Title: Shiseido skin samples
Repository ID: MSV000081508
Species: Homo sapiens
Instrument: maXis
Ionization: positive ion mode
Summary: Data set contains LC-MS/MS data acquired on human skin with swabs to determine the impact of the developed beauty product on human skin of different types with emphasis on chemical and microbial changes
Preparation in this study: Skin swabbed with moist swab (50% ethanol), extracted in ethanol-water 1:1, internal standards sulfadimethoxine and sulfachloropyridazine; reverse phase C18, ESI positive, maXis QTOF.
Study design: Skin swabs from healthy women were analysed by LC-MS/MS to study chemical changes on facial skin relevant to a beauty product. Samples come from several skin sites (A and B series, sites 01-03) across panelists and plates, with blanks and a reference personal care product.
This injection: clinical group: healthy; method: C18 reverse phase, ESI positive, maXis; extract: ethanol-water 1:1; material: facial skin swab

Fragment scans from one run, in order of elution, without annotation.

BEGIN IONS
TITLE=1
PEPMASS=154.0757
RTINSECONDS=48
96.0321 9
105.0395 24
106.9911 4
114.0456 16
115.0102 2
115.9691 3
116.0507 3
125.0547 12
133.0168 5
134.0595 12
142.9863 3
144.0258 4
151.0279 9
154.0754 100
END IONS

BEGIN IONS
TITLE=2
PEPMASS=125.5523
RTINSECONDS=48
84.9587 54
87.0345 46
96.0367 45
99.0043 86
100.9910 24
104.0302 49
104.9630 35
105.8521 7
108.9800 41
114.0458 95
115.0066 100
123.0844 42
END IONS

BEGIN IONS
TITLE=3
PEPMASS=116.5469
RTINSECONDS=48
96.0337 35
97.9917 17
105.0390 100
114.0445 93
115.0090 35
END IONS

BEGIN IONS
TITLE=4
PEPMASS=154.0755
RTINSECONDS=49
87.0317 2
96.0359 4
105.0396 20
114.0438 14
115.0069 3
116.0484 2
125.0538 2
131.0008 3
132.0432 5
133.0166 8
134.0613 6
149.0113 3
151.0299 6
154.0760 100
END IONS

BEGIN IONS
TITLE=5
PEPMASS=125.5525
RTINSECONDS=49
84.9781 17
96.0378 29
102.9709 31
105.0406 28
107.9762 27
112.9939 18
113.9662 25
114.0452 100
115.0067 33
117.0401 24
END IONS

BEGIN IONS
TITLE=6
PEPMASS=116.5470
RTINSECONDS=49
96.0121 17
96.0346 23
96.9944 11
98.0283 8
99.0029 10
105.0393 67
114.0458 100
114.1470 4
114.9554 6
115.0071 21
END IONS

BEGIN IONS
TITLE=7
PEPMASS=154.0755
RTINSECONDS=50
87.0275 2
96.0337 3
105.0392 9
114.0449 11
115.0066 3
123.0494 2
125.0549 8
133.0189 4
134.0592 10
136.1051 1
141.0516 1
144.0284 2
151.0283 9
154.0757 100
END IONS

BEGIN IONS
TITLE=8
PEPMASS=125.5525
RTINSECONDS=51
96.0329 4
97.0049 33
105.0420 29
106.9902 23
114.0464 100
115.0075 40
123.0510 19
END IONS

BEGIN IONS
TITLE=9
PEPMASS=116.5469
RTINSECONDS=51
96.0355 57
96.0642 14
97.9850 23
99.0035 14
105.0397 100
114.0433 48
END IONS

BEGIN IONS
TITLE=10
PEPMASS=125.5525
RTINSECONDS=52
84.9597 14
88.9529 11
89.9604 38
93.9989 4
96.0359 87
97.0537 23
97.0687 21
105.0388 100
105.1158 3
106.0391 16
114.0467 75
115.0010 18
115.0423 24
117.0422 31
END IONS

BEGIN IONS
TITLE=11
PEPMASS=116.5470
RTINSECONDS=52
77.0564 6
87.0293 19
96.0326 19
105.0385 90
114.0447 100
115.0089 34
END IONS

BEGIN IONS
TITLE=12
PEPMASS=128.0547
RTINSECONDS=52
96.0326 12
96.9955 5
99.0028 5
105.0393 100
108.0431 7
114.0441 67
115.0065 22
116.0397 4
119.0371 15
123.0453 6
126.0567 11
END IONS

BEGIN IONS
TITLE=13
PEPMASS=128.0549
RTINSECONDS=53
87.0260 9
96.0346 17
98.0278 7
105.0400 100
112.9896 6
114.0007 6
114.0444 76
115.0091 27
115.0484 15
117.0531 13
126.0545 10
END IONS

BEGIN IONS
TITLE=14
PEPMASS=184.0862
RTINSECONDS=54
90.9506 24
115.9734 34
117.0387 100
126.0444 100
133.9774 52
135.0358 31
144.0861 26
154.0722 52
155.0635 52
162.0062 25
163.0598 28
163.9596 29
177.9734 28
184.0867 53
END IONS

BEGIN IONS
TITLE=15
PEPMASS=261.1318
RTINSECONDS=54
178.9307 3
191.0571 4
194.9037 2
197.1370 2
208.0632 2
209.0718 9
210.9928 3
219.0531 6
237.0622 15
238.0627 5
238.1093 2
239.0679 2
244.0342 3
261.1315 100
END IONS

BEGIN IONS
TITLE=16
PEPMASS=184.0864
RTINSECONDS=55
84.9612 13
115.9673 12
117.0390 17
124.9776 14
126.0434 100
133.9771 12
135.0474 23
136.0498 14
142.9803 18
143.9954 17
144.0268 41
154.0733 26
159.9702 14
184.0825 29
END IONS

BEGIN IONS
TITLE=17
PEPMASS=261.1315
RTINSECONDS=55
171.0446 3
173.0441 2
183.0332 3
189.0491 4
191.0652 2
191.9198 2
193.0492 2
203.0830 3
209.0762 2
212.9244 3
219.0529 15
237.0622 14
243.1305 3
261.1305 100
END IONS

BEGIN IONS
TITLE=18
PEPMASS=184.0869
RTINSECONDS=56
104.0324 9
117.0374 21
126.0430 100
133.9807 11
135.0047 10
135.0479 15
152.0394 10
154.0755 23
156.0704 12
159.9691 10
166.9887 15
169.0343 8
174.0733 11
184.0856 47
END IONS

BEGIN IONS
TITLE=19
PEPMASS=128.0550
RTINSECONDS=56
78.0222 7
86.9564 5
87.0297 9
96.0334 17
105.0385 100
111.0457 7
112.9914 6
113.9900 6
114.0441 84
115.0066 32
121.0226 6
123.0498 23
125.8644 3
126.0530 21
END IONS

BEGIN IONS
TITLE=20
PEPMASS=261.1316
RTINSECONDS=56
129.0425 3
134.0345 4
151.0261 2
165.0619 2
183.0784 2
194.9106 1
207.0521 2
209.0755 5
219.0518 12
237.0656 16
239.0695 2
249.9773 2
251.0665 2
261.1320 100
END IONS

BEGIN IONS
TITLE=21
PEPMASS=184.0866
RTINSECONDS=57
117.0377 29
125.0584 6
125.9874 9
126.0448 70
135.0497 16
142.9837 6
144.0259 9
154.0764 21
155.1464 6
159.9669 22
166.9919 6
172.9700 11
177.9805 8
184.0862 100
END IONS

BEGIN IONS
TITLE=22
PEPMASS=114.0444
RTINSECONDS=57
87.0292 63
96.9812 42
105.0383 100
105.0620 14
107.9909 14
END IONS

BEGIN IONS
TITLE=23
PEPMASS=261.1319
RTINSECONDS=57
86.0954 2
112.9930 3
133.0597 2
157.0776 3
191.0604 10
206.8918 3
209.0684 6
219.0535 7
220.0596 2
227.0750 2
237.0632 16
244.9354 2
259.1583 2
261.1304 100
END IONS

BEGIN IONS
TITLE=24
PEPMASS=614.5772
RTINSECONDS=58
154.0775 100
192.0609 13
207.0612 15
272.9000 13
307.1456 44
308.1355 18
326.8344 12
358.8838 13
359.3611 20
534.9070 14
547.5287 60
548.0291 16
556.5456 34
585.4189 17
END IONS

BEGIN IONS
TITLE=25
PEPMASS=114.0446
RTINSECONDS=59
96.0329 24
101.0223 27
105.0434 33
114.0449 100
END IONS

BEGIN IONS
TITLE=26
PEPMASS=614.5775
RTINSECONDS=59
126.0570 17
151.0247 18
154.0746 100
191.0645 20
193.0426 19
249.1026 25
307.1071 17
320.9066 20
380.8643 17
414.9334 18
441.9150 21
547.5275 84
548.5141 17
556.5435 25
END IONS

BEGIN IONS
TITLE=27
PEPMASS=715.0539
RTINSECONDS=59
332.8589 18
374.8183 20
392.8365 29
410.8445 24
428.8519 23
429.8518 15
446.8605 31
447.8663 18
464.8824 17
482.8860 18
484.9704 18
580.9568 100
581.9723 16
582.9513 16
END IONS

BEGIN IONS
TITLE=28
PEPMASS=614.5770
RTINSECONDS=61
154.0741 100
155.0796 11
157.0163 10
268.9162 11
307.1446 22
319.9294 13
321.9318 20
376.8618 10
386.9661 12
458.0710 11
492.5189 12
547.5356 78
548.0372 23
556.5249 36
END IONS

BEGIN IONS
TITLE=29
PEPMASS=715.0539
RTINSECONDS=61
332.8669 18
350.8868 14
374.8252 18
392.8337 42
410.8406 32
416.9760 11
428.8683 33
446.8609 61
448.8621 13
464.8721 44
484.9742 21
580.9553 100
581.9587 65
582.9567 35
END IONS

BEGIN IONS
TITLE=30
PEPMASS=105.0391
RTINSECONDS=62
86.9911 21
95.0242 13
105.0401 100
END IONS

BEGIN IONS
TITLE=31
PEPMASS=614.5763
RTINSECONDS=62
115.0024 43
154.0744 68
155.0692 46
189.0479 56
207.0499 59
303.0424 51
307.1436 100
368.9485 41
429.9557 46
447.0486 43
447.8442 48
547.5377 75
556.5419 43
557.0436 42
END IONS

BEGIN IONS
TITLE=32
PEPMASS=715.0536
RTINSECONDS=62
368.8846 21
374.8270 21
388.9839 29
392.8328 29
410.8380 17
428.8496 47
446.8619 36
466.8755 19
466.9554 31
482.8812 27
484.9652 29
580.9545 100
581.9677 22
582.9619 24
END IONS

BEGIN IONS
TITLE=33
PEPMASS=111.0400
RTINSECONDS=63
79.0167 55
88.0236 100
96.0152 23
96.9788 11
97.0317 91
100.0359 25
END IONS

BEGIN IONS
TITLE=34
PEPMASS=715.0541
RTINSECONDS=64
333.8572 22
350.8654 20
374.8320 28
388.9829 20
428.8547 24
446.8586 33
464.8804 37
466.9633 27
484.9756 25
527.8319 18
560.8572 17
580.9681 100
581.9572 52
582.9608 48
END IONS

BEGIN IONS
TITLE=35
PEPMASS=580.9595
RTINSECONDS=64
314.8497 37
319.9165 41
323.8605 30
368.8857 30
374.8235 36
392.8354 76
393.8338 41
428.8553 100
429.8540 32
446.8638 61
447.8624 31
464.8689 36
484.9682 40
580.9601 87
END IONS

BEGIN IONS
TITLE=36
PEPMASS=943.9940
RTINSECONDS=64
173.0549 9
388.9298 8
451.4887 4
775.5934 7
777.6423 8
867.2044 10
896.7776 5
941.4713 7
944.0045 100
END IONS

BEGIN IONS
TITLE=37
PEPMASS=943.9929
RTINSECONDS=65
201.0765 6
410.4975 10
460.5126 5
663.7319 8
714.8189 3
742.8968 7
766.8716 5
774.6928 6
789.0190 10
814.8987 3
839.0063 7
888.0400 5
943.9951 100
END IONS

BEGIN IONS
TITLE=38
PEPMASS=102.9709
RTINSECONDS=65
79.0172 11
84.9598 100
97.0299 26
100.9961 18
102.9725 25
END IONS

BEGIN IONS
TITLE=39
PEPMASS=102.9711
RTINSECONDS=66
79.0189 33
84.9610 100
84.9917 3
88.0217 33
94.9891 16
97.0274 18
102.9725 8
END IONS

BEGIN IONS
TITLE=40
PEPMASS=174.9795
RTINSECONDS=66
115.9653 15
138.9560 7
143.9789 27
144.0295 16
154.0574 45
154.0770 100
156.9758 25
157.0797 3
158.0051 14
163.0860 19
170.9647 10
END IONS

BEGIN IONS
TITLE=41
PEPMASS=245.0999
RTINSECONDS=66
141.0107 6
153.9869 6
194.9053 6
239.9351 7
245.1012 100
END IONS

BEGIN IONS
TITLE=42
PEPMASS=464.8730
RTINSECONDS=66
157.0862 37
272.8943 32
314.8489 34
329.8868 42
332.8695 31
333.8595 38
372.8980 31
374.7938 34
392.8347 69
411.8385 39
428.8435 50
445.8425 31
446.8709 100
464.8730 92
END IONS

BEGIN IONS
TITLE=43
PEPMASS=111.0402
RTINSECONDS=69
79.0181 56
87.0020 46
88.0228 100
90.9299 23
90.9490 15
97.0291 31
99.0128 28
107.0460 6
109.0319 28
END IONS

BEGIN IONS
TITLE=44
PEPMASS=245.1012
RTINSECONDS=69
113.0968 18
184.1368 9
205.1822 11
210.0152 4
227.0506 17
229.1027 8
241.9330 7
245.0978 100
END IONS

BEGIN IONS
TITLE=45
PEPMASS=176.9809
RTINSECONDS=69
106.9613 27
106.9928 21
125.0020 25
132.9430 25
140.9625 14
154.9598 13
156.0656 32
158.0094 35
158.9689 26
159.0066 19
166.9729 34
176.9781 100
END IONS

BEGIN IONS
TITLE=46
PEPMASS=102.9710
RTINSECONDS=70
79.0187 10
84.9601 100
88.0228 15
97.0294 68
102.9712 47
END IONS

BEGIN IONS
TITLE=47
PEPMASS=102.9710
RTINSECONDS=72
84.9624 100
85.9617 16
88.0380 6
102.9734 27
END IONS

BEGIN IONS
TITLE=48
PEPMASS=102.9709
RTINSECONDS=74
84.9591 100
84.9995 17
88.0247 29
91.0295 12
97.9926 10
102.9691 19
END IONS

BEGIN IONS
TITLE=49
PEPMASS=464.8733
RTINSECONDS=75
332.8668 36
350.8801 18
368.8846 63
386.8944 20
392.8322 37
412.8475 21
428.8557 51
429.8456 19
444.4661 19
445.5262 26
446.8688 100
447.8669 20
461.8573 22
464.8768 58
END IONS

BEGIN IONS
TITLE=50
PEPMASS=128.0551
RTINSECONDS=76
90.9545 23
96.0344 26
98.9993 21
105.0421 52
106.0660 8
107.8698 11
114.0223 30
114.0440 100
114.1454 8
115.0056 5
125.0113 17
126.0563 23
END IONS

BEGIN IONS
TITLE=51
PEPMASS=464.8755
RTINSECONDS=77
203.9914 35
223.9341 31
302.8823 32
332.8598 30
350.8673 41
350.9750 34
389.4074 29
392.8338 32
411.3141 33
411.8519 37
426.8368 31
428.8537 35
446.7997 35
446.8562 100
END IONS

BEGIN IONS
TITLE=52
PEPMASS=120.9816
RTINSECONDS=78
84.9601 100
102.9711 40
120.9820 21
END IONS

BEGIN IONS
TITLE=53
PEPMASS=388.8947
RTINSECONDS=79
254.1914 23
254.8775 23
283.0968 29
304.9073 24
310.9151 30
316.8573 30
332.8652 31
354.8959 38
358.3559 26
370.8889 100
381.3872 25
382.9146 26
386.9090 30
388.8931 78
END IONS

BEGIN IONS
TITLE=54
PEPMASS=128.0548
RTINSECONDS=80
84.9605 20
87.0262 31
99.0033 31
105.0387 43
114.0455 100
115.0061 18
117.0147 22
END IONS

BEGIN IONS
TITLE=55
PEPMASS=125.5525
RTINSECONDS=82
84.9593 100
85.0321 5
88.9545 33
89.9631 41
96.0338 38
102.9684 39
105.0331 29
106.9613 25
107.9737 59
113.0366 39
END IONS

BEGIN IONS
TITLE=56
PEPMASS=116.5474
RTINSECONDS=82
79.0973 25
100.0179 100
114.0436 38
115.0129 83
END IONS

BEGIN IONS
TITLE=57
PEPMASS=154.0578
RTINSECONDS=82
79.0128 10
96.0331 7
105.0360 13
106.9950 19
116.9743 8
125.0516 4
130.9986 37
131.9708 6
132.8569 5
133.1659 4
134.9417 10
137.0114 9
144.0321 14
154.0580 100
END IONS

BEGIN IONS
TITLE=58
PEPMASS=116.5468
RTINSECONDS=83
87.0420 75
105.0404 100
113.9846 43
114.0446 64
END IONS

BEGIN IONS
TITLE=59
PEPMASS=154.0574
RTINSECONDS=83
106.9910 6
119.0382 11
123.0423 12
125.0039 8
129.0200 12
132.0433 47
133.9794 10
134.8527 3
149.0108 5
154.0559 100
END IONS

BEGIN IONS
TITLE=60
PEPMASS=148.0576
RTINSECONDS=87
84.9624 33
87.0275 12
114.0495 22
115.0478 13
118.9973 3
120.9829 24
127.0092 16
130.9661 10
137.0086 8
138.0207 16
139.0504 73
141.0473 33
144.9814 18
148.0569 100
END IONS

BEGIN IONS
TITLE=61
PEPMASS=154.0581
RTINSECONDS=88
104.0286 12
119.0100 8
119.0364 10
125.0053 18
125.9976 12
128.0390 9
132.0054 4
132.0424 12
134.0113 11
134.9847 7
137.0159 6
141.0487 13
142.0522 10
154.0577 100
END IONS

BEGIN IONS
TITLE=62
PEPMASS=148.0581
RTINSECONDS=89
104.0300 16
105.0368 11
113.0388 28
114.0413 17
125.0049 19
125.9812 20
126.0466 23
127.0452 12
130.9698 15
130.9876 18
138.9918 26
139.0529 100
140.0519 14
148.0578 73
END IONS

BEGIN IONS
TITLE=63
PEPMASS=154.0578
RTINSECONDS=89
90.9461 4
100.9926 4
114.0399 7
118.9875 6
132.0433 20
134.9554 4
141.0509 6
146.9927 2
151.0275 4
154.0571 100
END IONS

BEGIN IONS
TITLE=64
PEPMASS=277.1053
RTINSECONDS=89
173.0305 6
194.9078 7
198.9602 13
217.9143 5
234.9510 16
235.0246 6
236.0297 6
237.0619 7
248.9421 16
252.9628 5
253.9460 5
259.9280 5
269.9166 5
277.1046 100
END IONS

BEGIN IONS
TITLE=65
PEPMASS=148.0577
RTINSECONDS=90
84.9594 43
88.9600 22
96.0349 46
104.0282 26
105.0399 37
115.9669 20
121.0973 5
126.0441 43
135.0547 25
138.9908 24
139.0528 100
140.0519 29
END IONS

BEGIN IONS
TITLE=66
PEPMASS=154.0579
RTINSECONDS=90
105.0369 7
110.0306 5
123.0431 7
125.0046 4
125.0533 6
132.0433 9
134.9870 4
135.0232 4
137.0141 3
141.0502 6
142.9837 6
144.0239 7
154.0583 100
END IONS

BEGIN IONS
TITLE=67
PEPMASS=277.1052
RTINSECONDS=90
194.9048 10
212.9185 9
216.9455 8
224.9040 6
232.9277 6
234.9558 12
235.9561 6
248.9390 8
252.9636 16
257.9638 10
260.9610 7
261.0800 6
266.9627 6
277.1055 100
END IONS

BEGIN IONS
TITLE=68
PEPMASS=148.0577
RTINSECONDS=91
100.9931 6
113.0363 10
114.0460 10
115.9695 9
117.0417 8
120.9234 7
129.9602 6
129.9822 9
130.0045 12
137.0085 10
138.9940 6
139.0523 100
139.0922 15
148.0591 37
END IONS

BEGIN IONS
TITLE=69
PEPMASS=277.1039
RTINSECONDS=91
181.0423 5
194.9039 7
212.9203 5
224.8890 13
231.8898 5
234.9530 6
237.0664 6
239.9408 5
248.9404 6
250.9355 10
252.9673 6
257.9666 6
266.9488 13
277.1039 100
END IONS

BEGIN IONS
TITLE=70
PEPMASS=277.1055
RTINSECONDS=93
163.0315 6
194.9065 14
207.0494 7
211.9613 7
213.9145 6
231.9314 5
238.9110 6
240.9855 5
248.9389 8
252.9632 5
257.9672 12
258.9311 7
266.9536 7
277.1051 100
END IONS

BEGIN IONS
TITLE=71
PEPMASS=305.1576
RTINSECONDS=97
191.0656 6
193.0422 6
194.9093 4
195.9722 4
216.8868 5
230.9219 6
250.9185 6
251.0510 7
275.1457 4
277.9131 6
281.9167 4
286.9075 5
290.9324 8
305.1548 100
END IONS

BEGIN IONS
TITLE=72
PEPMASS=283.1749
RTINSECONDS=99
95.0874 28
136.0735 24
188.9033 34
194.0708 31
194.9185 32
197.8798 23
230.9322 53
239.1484 62
241.1075 19
263.1094 100
263.9094 26
269.9135 24
274.9198 35
283.1763 22
END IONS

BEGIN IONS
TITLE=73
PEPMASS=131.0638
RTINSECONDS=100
97.0407 52
110.0499 37
113.9635 34
120.0496 49
129.0554 40
131.0640 100
END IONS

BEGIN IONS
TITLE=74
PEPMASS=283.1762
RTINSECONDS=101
185.9057 22
186.8950 20
187.0845 20
229.9123 22
239.1488 63
243.9003 25
255.9689 17
259.1211 18
260.9174 17
262.1137 15
263.1077 100
263.9069 18
264.8959 16
274.9171 20
END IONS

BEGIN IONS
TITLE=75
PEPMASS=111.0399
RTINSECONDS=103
79.0186 100
88.0204 83
92.9863 95
97.0271 22
111.0423 68
END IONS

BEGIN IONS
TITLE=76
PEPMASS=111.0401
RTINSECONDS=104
79.0174 74
88.0253 100
91.0303 79
92.9829 63
97.0306 95
END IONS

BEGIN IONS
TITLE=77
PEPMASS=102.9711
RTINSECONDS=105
79.0206 38
84.9600 100
91.0237 8
END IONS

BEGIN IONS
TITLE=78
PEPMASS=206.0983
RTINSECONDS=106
135.0467 22
139.0519 100
143.9996 10
148.0568 19
150.0245 15
170.9584 13
186.9615 43
188.9743 43
206.1019 19
END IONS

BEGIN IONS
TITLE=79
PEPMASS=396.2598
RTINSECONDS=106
134.0893 17
135.0905 17
158.1179 100
239.1519 81
257.1649 15
288.8911 16
305.3572 15
336.8564 16
341.8793 18
358.4290 18
358.8926 19
374.8842 19
394.1744 19
396.2571 33
END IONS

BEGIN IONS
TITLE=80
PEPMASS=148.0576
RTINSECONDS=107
88.9537 8
104.0331 8
108.9609 4
117.0365 8
119.8614 5
124.9954 4
126.0438 6
127.0485 5
130.0073 5
135.0510 5
137.0123 4
139.0509 100
140.0541 6
148.0569 56
END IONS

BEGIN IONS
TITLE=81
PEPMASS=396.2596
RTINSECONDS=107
95.0904 20
95.1210 16
158.1181 94
159.1283 16
239.1493 100
274.9449 25
302.0973 19
330.8847 18
335.9134 15
338.0254 20
347.1830 16
351.8792 18
386.8957 16
394.1803 15
END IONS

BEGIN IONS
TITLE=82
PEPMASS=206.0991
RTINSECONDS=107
124.9729 16
126.0423 20
139.0504 100
139.0936 22
148.0329 19
148.0553 20
152.9534 31
172.9688 17
177.9785 7
182.9736 15
186.9679 14
188.9814 7
198.9813 17
200.2030 14
END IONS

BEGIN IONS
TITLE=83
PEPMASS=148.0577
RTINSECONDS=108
104.0317 4
105.0361 4
109.9772 4
116.0296 4
117.0385 4
118.0340 4
120.0222 4
126.0446 11
130.0068 4
139.0521 100
139.0835 4
139.1764 4
145.0585 4
148.0573 69
END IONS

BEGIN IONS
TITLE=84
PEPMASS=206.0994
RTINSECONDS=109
117.0380 28
124.9910 13
139.0530 100
140.0545 46
143.0156 16
148.0549 48
152.9422 17
158.9969 14
165.0385 17
177.0518 11
184.9685 15
187.9706 12
188.9736 16
200.9901 9
END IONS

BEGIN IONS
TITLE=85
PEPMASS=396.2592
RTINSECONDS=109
95.0851 16
123.0840 13
158.1181 100
239.1473 52
296.9238 11
301.9008 12
317.8426 10
318.8933 10
349.1211 13
351.1366 20
377.8802 10
386.8776 19
394.1741 11
396.2551 30
END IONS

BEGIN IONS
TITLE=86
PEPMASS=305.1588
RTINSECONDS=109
154.9015 7
166.0846 20
211.0663 9
249.9041 8
263.1130 19
265.0349 8
266.9556 9
275.1176 8
278.8736 11
284.9056 9
285.2777 8
300.1005 5
303.1840 8
305.1588 100
END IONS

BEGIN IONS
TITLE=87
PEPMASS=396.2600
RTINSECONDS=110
95.0867 26
124.0826 25
151.0935 20
158.1179 34
237.0671 30
239.1508 42
277.0963 26
304.9287 24
311.9143 21
338.8842 28
351.1364 100
357.8837 25
377.8826 23
394.1730 27
END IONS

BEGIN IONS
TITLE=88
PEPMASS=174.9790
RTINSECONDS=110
81.0138 11
97.9914 8
106.9908 5
132.0414 7
132.1036 5
137.0209 8
138.9640 6
148.0899 5
151.0520 10
154.0608 18
156.9631 8
156.9803 6
158.0027 35
174.9790 100
END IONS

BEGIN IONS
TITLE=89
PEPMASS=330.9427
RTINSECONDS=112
208.8842 30
263.8799 20
269.9214 23
272.1413 23
276.9164 79
281.8940 26
285.1775 19
290.1123 28
294.9161 77
302.8898 22
312.9254 100
313.1827 40
314.1788 23
330.9442 53
END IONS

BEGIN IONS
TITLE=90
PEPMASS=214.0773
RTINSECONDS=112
133.0620 61
134.0013 45
135.8260 13
139.0518 85
161.0483 63
164.9205 46
164.9509 26
171.9634 43
193.1328 9
195.1012 44
197.0157 41
200.9472 100
END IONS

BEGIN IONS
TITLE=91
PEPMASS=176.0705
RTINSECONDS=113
126.0178 3
132.0469 5
138.9644 6
139.9643 5
141.0979 3
154.0564 11
156.9686 14
157.9648 5
158.0056 4
158.1256 1
158.9845 2
163.0229 2
163.0688 4
176.0705 100
END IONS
